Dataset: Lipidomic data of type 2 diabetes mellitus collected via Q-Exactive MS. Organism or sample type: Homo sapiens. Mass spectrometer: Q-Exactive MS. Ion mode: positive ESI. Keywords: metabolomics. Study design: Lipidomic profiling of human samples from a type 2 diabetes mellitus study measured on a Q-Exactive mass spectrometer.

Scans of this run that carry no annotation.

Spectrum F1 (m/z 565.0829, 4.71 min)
89.0602 <10.1>
116.9681 <61.6>
118.9837 <3.5>
133.0857 <4.0>
195.0359 <100.0>
196.0396 <3.2>
268.9496 <7.5>
310.9960 <5.4>
329.0071 <7.3>
371.0539 <64.6>

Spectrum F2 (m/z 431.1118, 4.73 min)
69.0706 <3.2>
116.9682 <100.0>
134.9787 <10.1>
195.0359 <82.7>
237.0826 <63.5>

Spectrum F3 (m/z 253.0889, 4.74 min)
59.0612 <100.0>
92.0230 <3.9>
108.9268 <41.5>
116.9682 <44.3>
126.9371 <6.2>
132.9629 <12.4>
168.9835 <23.5>
193.0026 <4.6>
195.0360 <39.7>

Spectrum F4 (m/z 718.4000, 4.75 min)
86.0970 <12.1>
124.9999 <6.4>
184.0732 <100.0>
524.3712 <22.2>
525.3738 <3.2>

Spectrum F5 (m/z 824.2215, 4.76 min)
498.1513 <10.3>
557.1617 <14.7>
571.1793 <14.5>
630.1919 <100.0>
631.1934 <17.7>

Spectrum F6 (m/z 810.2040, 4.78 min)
86.0971 <5.1>
124.9999 <3.3>
184.0732 <36.3>
498.1481 <11.7>
557.1635 <40.0>
558.1627 <4.8>
616.1764 <100.0>
617.1789 <18.1>
810.2026 <4.0>

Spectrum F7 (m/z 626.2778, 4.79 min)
217.0177 <100.0>
396.2711 <12.4>
432.2484 <23.5>

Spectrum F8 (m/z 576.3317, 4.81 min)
59.0611 <4.4>
116.9681 <9.5>
119.0858 <100.0>
133.0650 <14.9>
164.9195 <3.7>
195.0362 <16.8>
263.1270 <4.4>
340.3937 <14.9>
531.2733 <5.2>

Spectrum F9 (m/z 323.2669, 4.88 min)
62.9826 <3.1>
69.0705 <3.3>
81.0706 <3.7>
83.0222 <100.0>
92.0181 <3.9>
92.0241 <6.4>
95.0860 <4.0>
109.1015 <4.1>
123.1171 <3.4>
240.2683 <22.3>
263.2350 <15.5>
323.2679 <57.4>

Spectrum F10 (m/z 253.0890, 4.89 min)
59.0612 <100.0>
92.0219 <3.2>
108.9268 <46.3>
116.9682 <56.7>
126.9373 <5.6>
132.9627 <9.6>
168.9840 <27.2>
193.0025 <3.1>
195.0361 <41.4>

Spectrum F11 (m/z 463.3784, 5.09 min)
67.0549 <29.3>
69.0705 <42.2>
81.0704 <34.5>
93.0704 <37.4>
95.0860 <51.9>
105.0704 <27.4>
107.0861 <29.2>
109.1015 <27.9>
119.0859 <60.6>
175.1483 <42.5>
389.3413 <43.7>
413.3432 <64.6>
431.3521 <100.0>
445.3668 <30.7>

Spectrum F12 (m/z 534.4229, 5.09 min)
102.0554 <3.4>
116.9682 <100.0>
134.9785 <10.8>
152.9888 <3.1>
195.0360 <83.0>
237.0827 <86.7>
238.0858 <3.1>
298.3467 <37.2>
457.3284 <3.2>

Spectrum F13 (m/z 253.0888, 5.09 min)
59.0612 <100.0>
108.9268 <30.5>
116.9683 <54.6>
126.9372 <5.5>
132.9632 <12.0>
168.9839 <24.3>
195.0361 <47.6>

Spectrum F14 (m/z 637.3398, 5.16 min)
57.0706 <10.4>
92.0196 <10.5>
147.1172 <13.1>
165.0310 <100.0>
173.0358 <11.4>
184.0738 <12.1>
239.0826 <8.0>
241.0616 <17.6>
297.1246 <24.7>
353.1877 <54.4>
354.1906 <8.1>
525.2124 <11.1>
581.2819 <22.2>
637.3416 <79.0>

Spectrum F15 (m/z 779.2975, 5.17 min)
116.9680 <16.3>
195.0360 <21.1>
298.3474 <8.4>
299.1386 <100.0>
300.1423 <7.2>

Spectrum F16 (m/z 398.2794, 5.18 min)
348.2871 <4.5>
362.3024 <100.0>
363.3050 <9.7>
398.2799 <34.0>

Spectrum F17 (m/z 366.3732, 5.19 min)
57.0704 <0.9>
58.0659 <1.5>
69.0705 <1.8>
70.0659 <13.0>
71.0860 <1.8>
81.0704 <1.4>
83.0861 <3.0>
85.0652 <3.3>
92.0220 <0.9>
112.0760 <1.0>
114.0915 <3.9>
123.1166 <1.1>
348.3618 <1.2>
366.3716 <100.0>

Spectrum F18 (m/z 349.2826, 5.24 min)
71.0860 <3.4>
83.0221 <100.0>
85.1014 <3.7>
95.0859 <4.2>
109.1016 <3.8>
133.1042 <5.6>
171.1194 <3.5>
289.2494 <80.3>
290.2512 <5.0>
349.2816 <62.6>

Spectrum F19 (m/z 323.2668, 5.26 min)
83.0221 <100.0>
240.2677 <17.1>
263.2341 <15.2>
323.2669 <51.2>

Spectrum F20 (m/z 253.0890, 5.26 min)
59.0612 <100.0>
95.0855 <3.8>
108.9269 <34.1>
116.9682 <57.9>
126.9371 <5.1>
132.9631 <14.4>
168.9840 <24.0>
193.0021 <4.3>
195.0360 <46.0>

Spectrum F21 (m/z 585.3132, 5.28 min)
116.9682 <69.3>
195.0361 <100.0>
196.0393 <3.2>
299.1389 <45.0>
300.1433 <4.1>
540.3837 <5.0>
541.3841 <3.6>

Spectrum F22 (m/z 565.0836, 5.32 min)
89.0603 <8.2>
116.9682 <62.5>
118.9837 <4.0>
133.0860 <4.3>
159.0146 <3.4>
184.8557 <4.3>
195.0360 <100.0>
217.0183 <4.4>
268.9495 <6.9>
310.9958 <4.7>
329.0071 <8.0>
353.0428 <3.6>
371.0539 <62.7>
372.0566 <3.0>

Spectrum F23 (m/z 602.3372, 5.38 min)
81.0191 <70.6>
94.0268 <24.8>
150.0889 <9.7>
178.1205 <10.4>
206.1522 <10.4>
217.0178 <95.2>
220.1665 <9.3>
221.1748 <91.5>
222.1810 <10.6>
250.1775 <100.0>
266.1724 <37.0>
362.3035 <15.6>
406.2919 <11.6>
408.3087 <13.3>

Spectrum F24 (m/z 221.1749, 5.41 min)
58.0659 <9.9>
81.0191 <100.0>
91.0544 <5.3>
92.0219 <6.3>
94.0268 <64.6>
95.0345 <5.5>
98.9758 <9.7>
108.0423 <8.8>
118.9838 <28.6>
119.0489 <8.6>
150.0887 <5.8>
161.0308 <6.1>
164.1050 <5.4>
178.1220 <27.5>

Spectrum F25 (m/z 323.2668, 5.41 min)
83.0221 <100.0>
97.1015 <3.2>
240.2685 <30.7>
263.2341 <14.2>
283.2755 <7.7>
323.2666 <48.7>

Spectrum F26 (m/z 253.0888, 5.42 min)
59.0612 <100.0>
95.0860 <3.3>
108.9269 <16.9>
116.9682 <41.7>
126.9371 <4.3>
132.9629 <5.6>
168.9839 <12.2>
195.0361 <41.8>

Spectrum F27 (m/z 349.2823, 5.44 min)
69.0704 <2.8>
71.0861 <3.4>
81.0706 <3.2>
83.0222 <83.4>
109.1017 <3.6>
133.1043 <4.8>
149.1334 <3.5>
198.1190 <3.1>
282.1354 <3.4>
289.2505 <60.0>
290.2535 <5.5>
328.0545 <3.1>
349.2810 <100.0>

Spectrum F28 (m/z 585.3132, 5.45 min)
59.0611 <3.1>
73.0291 <3.0>
89.0603 <3.7>
116.9682 <72.1>
195.0361 <100.0>
217.0178 <4.5>
299.1387 <64.5>
300.1431 <4.8>

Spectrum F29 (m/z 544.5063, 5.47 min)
58.0659 <37.5>
104.1074 <1.4>
140.1433 <24.3>
184.0731 <3.0>
209.1510 <3.7>
293.2445 <10.4>
319.2605 <5.1>
348.2867 <1.4>
405.3697 <7.5>
431.3856 <4.5>
432.3809 <14.8>
433.3813 <1.4>
509.3526 <2.3>
544.5058 <100.0>

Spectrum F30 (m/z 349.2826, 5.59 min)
69.0706 <4.7>
83.0221 <100.0>
89.0603 <4.3>
92.0220 <15.4>
95.0862 <3.1>
97.1021 <3.1>
105.0737 <3.3>
133.1039 <5.6>
149.0228 <3.1>
171.1195 <6.2>
289.2498 <66.2>
290.2556 <3.3>
349.2803 <56.2>

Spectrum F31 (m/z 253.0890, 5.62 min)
59.0612 <100.0>
108.9268 <44.7>
116.9681 <51.9>
126.9372 <8.1>
132.9630 <12.2>
168.9840 <21.1>
195.0360 <41.0>
211.0308 <4.2>

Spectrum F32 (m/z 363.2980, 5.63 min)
57.0707 <11.2>
149.0232 <14.4>
288.2663 <3.4>
323.2646 <0.7>
336.1697 <0.7>
363.2977 <100.0>

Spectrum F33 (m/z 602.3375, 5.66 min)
81.0191 <39.6>
94.0267 <17.6>
150.0892 <4.5>
164.1049 <5.2>
178.1201 <5.5>
192.1359 <4.9>
206.1508 <7.7>
217.0179 <100.0>
220.1675 <5.2>
221.1747 <59.6>
222.1804 <6.2>
250.1774 <46.7>
266.1726 <13.5>
362.3031 <12.3>

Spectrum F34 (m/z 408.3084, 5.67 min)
81.0191 <100.0>
94.0268 <36.3>
108.0424 <9.3>
122.0580 <7.9>
150.0888 <12.1>
164.1045 <11.2>
178.1200 <14.0>
192.1360 <8.6>
206.1514 <12.0>
220.1671 <9.2>
221.1748 <71.5>
250.1775 <88.9>
266.1724 <19.7>
362.3027 <10.7>

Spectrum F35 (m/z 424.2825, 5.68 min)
67.0549 <3.2>
96.9928 <17.8>
159.0275 <100.0>
160.0315 <7.4>
222.1248 <4.6>
237.1486 <46.6>
266.1518 <9.4>

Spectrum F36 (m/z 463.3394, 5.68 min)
81.0701 <4.4>
95.0855 <4.2>
159.0275 <13.9>
183.0990 <96.2>
211.1302 <8.8>
275.1955 <3.9>
303.2291 <25.7>
423.2690 <4.8>
463.3335 <100.0>

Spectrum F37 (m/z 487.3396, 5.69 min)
59.0612 <5.9>
100.1125 <11.3>
189.0886 <20.8>
191.1042 <7.3>
209.1143 <11.9>
245.1511 <14.9>
263.1612 <7.5>
265.1772 <6.0>
301.2123 <5.7>
303.2303 <5.4>
321.2398 <100.0>
322.2422 <7.6>
445.2682 <11.3>
487.3371 <50.0>

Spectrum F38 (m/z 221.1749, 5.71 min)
67.0035 <3.2>
81.0191 <100.0>
94.0267 <62.9>
95.0346 <8.3>
98.9756 <9.0>
108.0423 <11.2>
118.9840 <5.4>
122.0577 <5.3>
136.0731 <8.9>
150.0890 <9.7>
164.1042 <9.6>
178.1202 <10.7>
192.1362 <4.1>

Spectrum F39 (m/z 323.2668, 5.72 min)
62.9825 <8.2>
83.0222 <100.0>
240.2682 <15.2>
263.2341 <17.1>
282.2791 <9.4>
283.2755 <4.5>
323.2666 <47.9>

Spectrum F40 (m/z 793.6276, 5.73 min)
81.0192 <78.9>
94.0268 <30.6>
136.0735 <8.6>
150.0894 <9.1>
164.1047 <11.9>
178.1203 <12.4>
206.1514 <12.9>
220.1674 <12.2>
221.1749 <100.0>
222.1806 <9.1>
250.1776 <91.8>
266.1725 <29.6>
362.3026 <16.3>
408.3084 <13.4>

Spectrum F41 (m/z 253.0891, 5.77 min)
59.0612 <100.0>
108.9268 <6.3>
116.9682 <38.7>
168.9840 <4.4>
195.0360 <47.3>

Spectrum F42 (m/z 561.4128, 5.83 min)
92.0233 <4.2>
104.1074 <7.4>
195.0366 <3.6>
217.0181 <4.6>
368.4249 <100.0>
561.4140 <45.7>

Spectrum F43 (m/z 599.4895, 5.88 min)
57.0707 <11.6>
125.0710 <6.6>
126.0550 <4.9>
208.1443 <18.5>
209.1284 <23.4>
218.1286 <12.0>
274.1912 <3.8>
292.2017 <100.0>
293.2057 <5.1>
470.3745 <21.2>
536.4210 <5.1>
554.4310 <76.3>
555.4376 <7.7>
599.4899 <25.6>

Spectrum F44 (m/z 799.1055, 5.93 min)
92.0224 <12.7>
184.0721 <5.0>
195.0358 <3.1>
217.0178 <100.0>
411.0463 <29.3>
756.3373 <3.4>

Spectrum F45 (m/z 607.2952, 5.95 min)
59.0612 <4.9>
89.0602 <10.5>
92.0229 <5.8>
116.9681 <3.7>
120.0810 <3.3>
189.0159 <3.7>
195.0362 <3.8>
217.0178 <100.0>
301.1407 <3.8>
326.1616 <5.6>
413.2667 <62.1>
414.2714 <5.2>
562.3782 <3.8>
591.3535 <3.3>

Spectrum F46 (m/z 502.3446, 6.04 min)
57.0708 <3.7>
177.0909 <4.0>
289.0985 <17.1>
345.1608 <44.7>
346.1640 <3.6>
401.2235 <100.0>
402.2271 <9.2>
457.2861 <66.9>
458.2899 <7.4>
502.3449 <8.6>

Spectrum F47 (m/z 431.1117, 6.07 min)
92.0216 <7.9>
116.9682 <100.0>
134.9786 <9.4>
195.0360 <73.0>
237.0827 <59.7>
413.3400 <3.1>

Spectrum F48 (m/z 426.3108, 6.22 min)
69.0706 <3.5>
376.3192 <7.3>
390.3341 <100.0>
391.3380 <10.6>
426.3096 <49.2>

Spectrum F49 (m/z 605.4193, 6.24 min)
57.0707 <14.6>
81.0707 <3.1>
95.0861 <3.2>
159.0318 <5.4>
217.0179 <33.8>
242.1051 <16.7>
243.0892 <14.9>
252.0899 <5.4>
326.1626 <100.0>
327.1662 <7.0>
504.3380 <7.6>
570.3790 <3.9>
588.3923 <56.2>
589.3961 <7.3>

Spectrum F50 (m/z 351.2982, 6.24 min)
83.0222 <87.3>
109.0450 <4.1>
123.0244 <14.3>
150.0712 <8.3>
171.1200 <8.4>
191.0978 <10.1>
212.0872 <10.3>
253.1126 <7.5>
266.1088 <7.6>
268.2992 <12.6>
281.1324 <8.4>
291.2664 <10.3>
324.1503 <79.5>
351.2978 <100.0>

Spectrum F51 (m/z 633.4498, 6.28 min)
57.0707 <15.0>
95.0861 <3.3>
195.0356 <3.2>
242.1049 <17.3>
243.0891 <16.8>
252.0879 <3.0>
326.1625 <100.0>
327.1661 <9.6>
504.3327 <5.1>
588.3920 <37.2>
633.4564 <30.8>

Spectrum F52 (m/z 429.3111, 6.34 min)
165.0910 <6.2>
376.3183 <7.2>
377.3228 <3.3>
390.3340 <100.0>
391.3372 <48.3>
392.3403 <13.8>
429.3113 <19.9>

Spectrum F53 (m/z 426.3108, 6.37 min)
376.3186 <8.0>
390.3340 <100.0>
391.3376 <11.4>
426.3105 <38.9>

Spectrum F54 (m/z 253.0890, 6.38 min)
59.0612 <100.0>
81.0703 <4.3>
95.0860 <5.0>
108.9268 <43.2>
116.9681 <49.5>
126.9372 <9.5>
132.9632 <14.4>
150.9556 <4.0>
168.9838 <26.5>
193.0029 <4.9>
195.0361 <42.6>
211.0313 <4.2>

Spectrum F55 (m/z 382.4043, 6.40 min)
58.0659 <100.0>
324.3622 <83.7>
325.3656 <8.3>
382.4031 <95.7>

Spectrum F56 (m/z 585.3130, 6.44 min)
116.9682 <67.5>
195.0361 <100.0>
217.0176 <3.3>
361.2324 <11.5>

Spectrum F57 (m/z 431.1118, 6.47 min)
92.0185 <3.4>
92.0242 <3.7>
116.9682 <100.0>
134.9788 <10.2>
195.0362 <91.3>
237.0829 <75.1>

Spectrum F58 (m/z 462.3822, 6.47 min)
59.0612 <100.0>
60.0816 <18.2>
120.0811 <8.7>
127.0732 <9.2>
180.1020 <4.1>

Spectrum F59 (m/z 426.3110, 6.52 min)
57.0707 <3.8>
59.0611 <7.1>
71.0860 <3.2>
72.8966 <3.1>
92.0187 <8.4>
92.0247 <7.1>
95.9487 <4.2>
148.0909 <4.9>
213.0321 <4.7>
217.0181 <6.4>
254.1604 <3.8>
390.3340 <100.0>
391.3378 <8.8>
426.3148 <36.2>

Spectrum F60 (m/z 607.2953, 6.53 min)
89.0601 <10.0>
92.0202 <5.3>
217.0179 <100.0>
218.0224 <10.7>
413.2667 <53.3>
591.3555 <3.2>
